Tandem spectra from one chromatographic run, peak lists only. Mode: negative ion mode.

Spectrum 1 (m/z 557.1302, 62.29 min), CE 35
513.1234 100
539.3206 6
471.1697 4
497.3305 3

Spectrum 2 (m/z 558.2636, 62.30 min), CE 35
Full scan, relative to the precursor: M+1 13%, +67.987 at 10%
514.1550 100
513.4737 35
539.3824 25
535.7021 18
540.3121 15
497.3444 13
439.4246 10
174.9558 9
498.3521 5
226.8455 5
472.1332 5
201.0327 4
389.9192 4
490.0483 3
530.4429 3
548.1039 3
457.1833 3

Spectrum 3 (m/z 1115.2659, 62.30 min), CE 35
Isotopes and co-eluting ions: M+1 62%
1070.9167 100
1026.9353 89
1096.5220 14
985.0826 13
1009.0260 12
1073.3524 10
970.1732 8
893.0938 8
587.1632 7
996.6906 7
659.1273 7
965.2651 6
367.1618 6
1027.7183 6
760.8348 5
979.1404 5
814.5297 5
951.0078 5

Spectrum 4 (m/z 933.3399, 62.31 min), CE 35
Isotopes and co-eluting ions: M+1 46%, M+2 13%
890.3183 100
758.4282 78
763.7554 54
847.5895 49
889.4383 47
899.7656 41
846.5641 40
803.3392 30
731.4138 26
892.4630 25
306.0997 24
710.1641 20
739.4332 20
914.4775 17
654.4078 13
798.9501 13
911.8942 12
506.4272 12

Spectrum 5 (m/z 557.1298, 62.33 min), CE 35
513.0591 100
539.3260 6
471.2269 4
497.3488 3

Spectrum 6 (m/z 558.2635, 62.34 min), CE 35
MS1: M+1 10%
514.1058 100
539.3050 34
497.3464 28
513.0515 26
540.2602 15
175.0082 12
535.5385 7
439.2374 6
227.0052 5
471.8627 5
440.3302 4
530.3807 4
498.3767 4
173.1420 4
515.0976 3

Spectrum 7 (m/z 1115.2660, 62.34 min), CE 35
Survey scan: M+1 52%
1027.2122 100
1071.0623 48
367.1402 18
1054.6003 6
1029.6384 6
1068.8335 6
1055.5815 6
321.1673 6
497.4698 5
1059.4940 5
952.4716 4
983.1531 4
659.3891 3
841.7800 3

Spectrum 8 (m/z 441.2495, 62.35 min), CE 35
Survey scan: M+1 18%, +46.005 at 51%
423.3532 100
395.3279 53
345.1157 37
381.1309 29
379.0215 29
353.2894 27
397.1082 27
335.1475 26
379.8194 20
393.8680 20
361.1628 15
322.9531 15
419.8482 15
351.3366 15
426.0323 11
363.4127 10
356.8915 10
399.2686 9

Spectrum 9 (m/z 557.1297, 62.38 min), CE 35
513.1750 100
539.2681 6
471.2495 5
497.3104 5

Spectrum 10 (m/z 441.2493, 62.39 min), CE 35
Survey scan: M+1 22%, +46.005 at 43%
423.2053 100
395.0256 83
397.2864 66
292.2005 54
295.2884 40
341.2407 39
253.0844 35
353.4178 34
406.0260 29
237.2365 27
405.2256 25
365.1700 25
277.2606 22
259.2476 21
344.9556 20
378.9790 19
380.9745 17
306.7521 15

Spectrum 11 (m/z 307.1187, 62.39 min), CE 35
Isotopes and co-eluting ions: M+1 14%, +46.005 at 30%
217.1578 100
289.0992 78
191.0283 37
233.2201 33
245.1878 33
163.0119 27
263.1512 18
201.0219 12
277.1801 11
144.9631 11
235.2154 9
227.2349 9
207.0802 8
247.1871 6
215.0258 5
189.1734 5
119.0614 3

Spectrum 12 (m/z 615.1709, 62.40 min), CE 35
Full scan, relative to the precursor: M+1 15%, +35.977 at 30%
469.1468 100
471.2209 91
571.2639 52
427.2311 46
597.2549 42
513.1742 29
553.2275 24
509.1965 23
569.1558 15
451.1209 15
424.9844 13
307.1596 13
543.2733 12
325.2008 9
579.2546 9
578.4160 8
542.1133 7
555.1738 7

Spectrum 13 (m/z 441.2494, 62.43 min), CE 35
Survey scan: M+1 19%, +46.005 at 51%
423.3905 100
395.2574 89
397.2438 84
398.1158 36
406.1667 30
426.3995 25
253.2192 24
373.2198 19
379.4033 19
380.9849 15
341.0651 13
405.2253 11
309.1078 10
399.0934 10
383.3446 9
345.0110 9
356.7779 9
412.8132 9

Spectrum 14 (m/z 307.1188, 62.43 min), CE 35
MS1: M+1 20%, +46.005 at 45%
217.1914 100
289.2906 34
233.0997 21
245.1694 21
191.1610 18
163.0954 15
263.0755 13
145.0564 11
288.6852 10
277.0919 8
260.9919 6
189.0077 4
234.9752 4
200.9161 4
207.2103 3

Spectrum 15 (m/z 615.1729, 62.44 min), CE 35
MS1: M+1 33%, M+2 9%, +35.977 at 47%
471.1428 100
469.1633 68
597.2899 51
427.1948 33
509.2111 33
571.0536 31
513.0486 29
553.1921 26
451.1437 23
543.4116 17
325.1556 16
579.1404 16
425.1870 15
349.2544 12
307.0085 12
525.2974 11
569.0681 10
389.2001 7

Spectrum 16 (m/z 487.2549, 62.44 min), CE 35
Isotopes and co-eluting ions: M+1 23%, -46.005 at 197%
469.0329 100
415.2973 73
319.0494 42
211.2334 40
451.3938 38
443.0453 38
441.2180 36
424.1165 35
349.1208 29
391.1705 29
472.0743 27
467.0137 23
227.0630 20
434.9842 20
423.4621 17
342.9998 14
231.2254 13
337.6504 13

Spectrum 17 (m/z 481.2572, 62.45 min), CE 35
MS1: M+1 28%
245.1493 100
152.9823 20
253.2903 16
463.0659 7
437.0944 5
227.1276 4
280.9355 3
435.4914 3

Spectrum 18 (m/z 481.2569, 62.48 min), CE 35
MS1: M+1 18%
245.0799 100
253.1761 19
152.9395 6
435.1864 6
280.9769 4
436.9419 4
226.9758 4
445.1051 3
413.3881 3

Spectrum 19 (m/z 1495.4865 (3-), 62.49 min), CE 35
1476.9263 100
1422.6641 82
1794.6156 76
1399.0850 52
1477.7198 46
1318.7820 41
1222.4985 39
1164.7656 27
1986.4484 27
1305.9973 24
1447.2213 21

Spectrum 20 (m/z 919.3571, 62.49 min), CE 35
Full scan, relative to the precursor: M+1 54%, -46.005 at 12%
563.1552 100
875.2323 59
785.3780 37
587.3209 32
757.5828 22
889.6683 18
743.1876 18
814.9432 16
605.2582 15
555.3341 15
688.9362 13
887.3832 13
589.2394 12
585.2036 11
859.2734 11
299.2733 8
549.6716 7
635.3679 7

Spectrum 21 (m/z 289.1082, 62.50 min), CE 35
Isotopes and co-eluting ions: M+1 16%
271.2778 100
261.2253 42
205.0017 9
192.0424 9
217.1715 8
243.0413 7
244.9622 5
227.1198 5

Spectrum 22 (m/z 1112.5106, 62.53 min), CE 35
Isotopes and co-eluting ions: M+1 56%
839.2845 100
1094.4316 54
983.5474 32
1093.8169 20
982.8341 7
1019.3616 7
821.4875 5
1068.4700 5
965.3368 4

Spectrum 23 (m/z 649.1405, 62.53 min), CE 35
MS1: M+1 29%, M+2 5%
605.4036 100
606.3655 69
631.1465 9
603.6475 8
587.3588 7
617.4378 6
618.2446 4

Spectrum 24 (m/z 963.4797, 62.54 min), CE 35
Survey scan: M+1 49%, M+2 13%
876.5070 100
919.3124 38
336.2163 29
945.5213 22
858.2940 14
572.3408 11
318.3199 11
703.4338 9
902.4107 8
554.2308 7
685.2484 5
825.3459 5
616.2988 5
598.1813 4
874.2270 4
659.5317 3
875.8831 3
702.4115 3

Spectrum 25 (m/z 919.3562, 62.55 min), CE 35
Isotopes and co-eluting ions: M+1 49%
875.1844 100
901.3162 61
605.0320 50
896.9004 44
743.2612 35
563.2407 33
831.0545 30
679.9934 22
617.1119 21
741.5666 20
747.1800 15
854.7813 15
862.3356 11
643.2363 10
565.3154 8
900.4955 8
269.2091 8
873.3771 8

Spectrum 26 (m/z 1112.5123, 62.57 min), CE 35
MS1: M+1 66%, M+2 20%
839.4077 100
1094.3657 76
983.5320 40
838.6370 18
1093.3201 16
982.7242 13
821.1951 7
837.6094 7
1019.4734 5
1076.4629 5
965.5026 4
926.3491 4
1068.4983 4

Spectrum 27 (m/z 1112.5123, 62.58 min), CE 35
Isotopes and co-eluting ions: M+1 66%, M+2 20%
1095.3744 100
840.4149 100
839.3459 55
984.3588 42
1094.4304 25
983.3499 20
822.4589 7
1077.4226 6
1020.3547 5
821.5532 4
1069.6926 4
1051.6219 3
1019.5696 3
940.1425 3
1096.5688 3

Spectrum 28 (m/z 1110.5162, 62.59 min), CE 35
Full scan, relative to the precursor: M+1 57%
837.3501 100
1092.4053 80
981.4504 50
963.4750 5
819.2882 5
1066.4412 5
1074.1365 5
1017.3682 4
937.4070 3
924.4641 3

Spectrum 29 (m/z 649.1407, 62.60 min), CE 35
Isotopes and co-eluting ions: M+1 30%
605.4913 100
606.3762 88
604.2422 5
618.3156 5
617.3395 4
587.3470 4
632.2811 3

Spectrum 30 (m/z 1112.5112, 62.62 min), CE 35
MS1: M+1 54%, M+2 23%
839.3861 100
1094.3649 85
983.4619 38
1093.4047 25
838.6025 23
982.8074 18
1076.4492 7
1068.5315 7
821.4675 6
1019.4041 5
837.5365 5
926.2863 4
965.4158 3
981.7452 3
1050.3892 3
1067.8477 3

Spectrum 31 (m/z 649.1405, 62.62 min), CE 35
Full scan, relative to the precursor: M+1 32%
605.1984 100

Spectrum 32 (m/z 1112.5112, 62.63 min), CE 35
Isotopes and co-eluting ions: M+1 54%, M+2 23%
840.4293 100
839.3900 86
1095.3953 80
1094.6243 73
984.4556 53
983.4503 34
1093.8269 7
1020.4485 7
966.4340 6
821.2953 6
822.3970 5
1077.4403 5
1076.5092 5
1069.4634 4
838.2158 4
1068.3033 3
1019.3278 3

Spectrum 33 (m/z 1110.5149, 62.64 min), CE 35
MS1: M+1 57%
837.3307 100
1092.3441 78
981.3386 42
819.4681 9
1017.2764 7
1074.2965 6
1066.3676 5
1093.3223 3

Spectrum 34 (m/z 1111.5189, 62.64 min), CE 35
838.4489 100
1093.4407 83
837.3403 60
982.5172 55
1092.6176 45
981.3296 20
1067.4607 8
820.2531 6
925.4954 4
1017.4484 4
1018.3226 4
1049.2902 4
1075.5757 4
1094.5320 3
1074.6967 3

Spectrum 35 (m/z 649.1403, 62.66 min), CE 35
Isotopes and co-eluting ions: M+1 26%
605.1900 100

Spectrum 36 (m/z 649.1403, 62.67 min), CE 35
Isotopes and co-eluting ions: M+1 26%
606.2940 100
605.4063 71
587.4590 6
577.3528 5
604.0903 4
628.0596 4
547.9739 4
311.1902 3
631.1785 3
249.1489 3

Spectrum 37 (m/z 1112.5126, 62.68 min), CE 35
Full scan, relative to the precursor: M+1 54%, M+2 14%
840.4575 100
839.3971 98
1095.3846 92
1094.3657 82
983.4197 47
984.4783 45
838.7504 12
1077.3505 9
821.3524 7
1019.3988 7
1020.2618 5
1068.5930 5
1051.2894 5
1069.4961 5
822.3579 5
1050.3860 4
965.4060 4
1076.3452 3

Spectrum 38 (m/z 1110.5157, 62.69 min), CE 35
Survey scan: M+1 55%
837.4700 100
1092.3684 79
981.4868 49
1017.3938 8
1066.4845 8
819.4165 6
963.4236 5
1093.3334 4
1074.4233 4
1048.5291 4

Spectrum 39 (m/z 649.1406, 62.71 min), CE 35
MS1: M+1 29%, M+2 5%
605.1872 100
588.5135 3

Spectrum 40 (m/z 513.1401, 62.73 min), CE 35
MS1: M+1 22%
349.1635 100
163.0804 46
469.1980 38
291.0616 4

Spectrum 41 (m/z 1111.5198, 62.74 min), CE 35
838.4705 100
1093.4258 90
837.3884 57
982.5082 35
1092.4677 30
981.5801 14
1067.3936 11
1075.3621 9
820.4808 8
1018.3628 7
964.3547 6
1049.5317 4
949.5206 4

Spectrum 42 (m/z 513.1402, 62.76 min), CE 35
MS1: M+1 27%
349.1042 100
163.0307 54
469.2612 44
367.3232 5
467.3428 4
495.3745 4
291.3392 3

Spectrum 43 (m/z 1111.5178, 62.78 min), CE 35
838.3777 100
1093.1731 70
982.6167 30
837.3784 23
1093.8555 16
981.8535 14
1067.4626 8
820.0674 6
1075.5293 4
325.1796 4

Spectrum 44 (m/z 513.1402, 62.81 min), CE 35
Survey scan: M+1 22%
349.2172 100
163.0515 38
469.3094 37
367.1807 6
467.2898 4

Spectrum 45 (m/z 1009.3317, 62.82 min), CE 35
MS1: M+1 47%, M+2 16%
444.8472 100
547.5673 100
978.7212 99
569.2185 80
904.0684 72
453.1606 67
962.9670 67
697.2061 59
545.4499 58
577.3538 58
563.4378 57
948.9399 56
911.3328 50
546.3850 47
635.1409 32
828.2579 31
921.6659 28

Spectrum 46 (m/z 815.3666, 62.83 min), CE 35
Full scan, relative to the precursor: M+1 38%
587.3972 100
793.1255 92
737.1115 79
697.4376 79
796.9827 65
623.5118 53
755.3120 48
779.2531 47
639.3207 47
797.5902 44
759.8436 42
806.0848 32
641.2992 32
605.4844 31
733.5964 30
771.5541 27
748.3865 27
687.1405 26

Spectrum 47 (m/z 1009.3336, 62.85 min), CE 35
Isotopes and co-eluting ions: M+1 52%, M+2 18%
986.8730 100
732.0276 59
765.3105 40
739.4653 35
627.3251 32
854.4633 28
923.4446 26
847.1107 24
495.4193 23
922.4939 16
934.2163 16
991.8829 15
887.2793 14
990.7876 14
721.1060 12
674.3867 10
565.1600 10

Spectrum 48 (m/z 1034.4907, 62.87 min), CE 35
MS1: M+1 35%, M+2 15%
972.3560 100
1016.4203 81
998.3210 33
954.4703 31
905.3503 22
699.3732 17
990.1748 11
843.3622 10
980.4054 9
376.1694 8
953.7943 8
761.5148 7
867.9800 6
760.6951 5
358.1728 5
707.5437 4
821.3894 3

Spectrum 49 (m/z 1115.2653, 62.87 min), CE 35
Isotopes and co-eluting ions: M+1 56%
1096.3885 100
1027.2020 77
841.3147 38
840.3385 29
985.7339 21
1070.1697 15
1021.3564 13
842.5734 12
986.3944 12
1071.3232 11
967.4883 10
1089.4958 9
1097.7631 7
839.4976 6
659.0055 6
949.2377 6
1020.3857 5
416.0555 5

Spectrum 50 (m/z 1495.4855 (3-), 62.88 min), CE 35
1475.1794 100
1058.9906 91
677.3400 60
640.0776 39
1474.3763 34
1222.7009 31
1210.2749 29

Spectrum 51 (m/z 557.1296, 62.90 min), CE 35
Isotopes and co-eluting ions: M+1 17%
513.2831 100
349.0912 5

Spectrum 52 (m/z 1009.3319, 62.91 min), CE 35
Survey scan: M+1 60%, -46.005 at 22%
990.6396 100
991.4756 55
829.3413 48
780.4755 47
949.1821 46
424.2355 34
865.2194 33
845.5413 29
804.3549 24
993.5166 20
852.0490 19
937.5344 19

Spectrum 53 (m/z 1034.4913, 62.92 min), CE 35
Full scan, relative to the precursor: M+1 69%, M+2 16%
1016.2419 100
972.5273 59
998.4714 27
980.4705 16
990.3582 14
954.5675 12
699.1740 10
639.1959 8
843.3680 7
350.1525 6
717.0411 6
971.4199 6
308.3212 5
905.3184 5
742.9636 5
953.6940 5
375.9611 5
869.5455 5

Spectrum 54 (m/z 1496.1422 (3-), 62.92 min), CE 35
1463.3569 100
1120.2637 85
1200.9854 59
1165.0431 54
891.3057 53
1391.7935 53
1102.1774 24
845.5055 17
1752.7014 15

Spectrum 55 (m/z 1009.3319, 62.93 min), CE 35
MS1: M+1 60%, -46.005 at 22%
897.5455 100
732.5975 43
980.3035 43
887.6230 31
782.8573 29
587.3392 29
669.6175 27
966.3254 25
891.0386 18
967.0570 14
676.3304 12
885.4589 10
980.9712 9

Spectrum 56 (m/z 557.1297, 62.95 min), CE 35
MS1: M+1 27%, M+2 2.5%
513.0711 100

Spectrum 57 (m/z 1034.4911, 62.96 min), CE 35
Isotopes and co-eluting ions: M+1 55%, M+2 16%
972.5181 100
1016.3402 90
998.3107 53
905.3630 19
954.3783 14
761.2195 11
725.2375 8
308.2095 7
717.2314 6
980.3279 5
1007.6202 5
990.3721 5
547.1005 4
998.9231 4
376.1006 4
869.7087 3
685.7394 3
348.0746 3

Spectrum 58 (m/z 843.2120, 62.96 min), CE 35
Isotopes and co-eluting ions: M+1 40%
783.1852 100

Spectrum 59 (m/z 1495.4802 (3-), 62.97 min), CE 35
1367.0309 100
1967.7545 47
1446.2701 34
1696.9828 29
1471.3959 23

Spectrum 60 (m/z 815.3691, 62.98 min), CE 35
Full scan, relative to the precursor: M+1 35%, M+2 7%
697.4634 100
797.2435 81
771.3135 75
737.5196 40
755.5440 31
724.8935 30
623.3654 28
589.3566 24
639.5920 24
769.5905 21
641.3843 20
770.6547 18
773.0981 18
711.5473 18
587.2045 18
693.5725 17
416.8569 17
669.3216 16

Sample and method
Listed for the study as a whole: Petroselinum crispum, blank sample
Acquired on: LTQ-FT (Thermo Fisher Scientific)
Sample: tissue: shoot; organism: Petroselinum crispum; treatment: greenhouse grown, 34S labeled; cultivar: Paramount
Title: LC-MS analysis of parsley
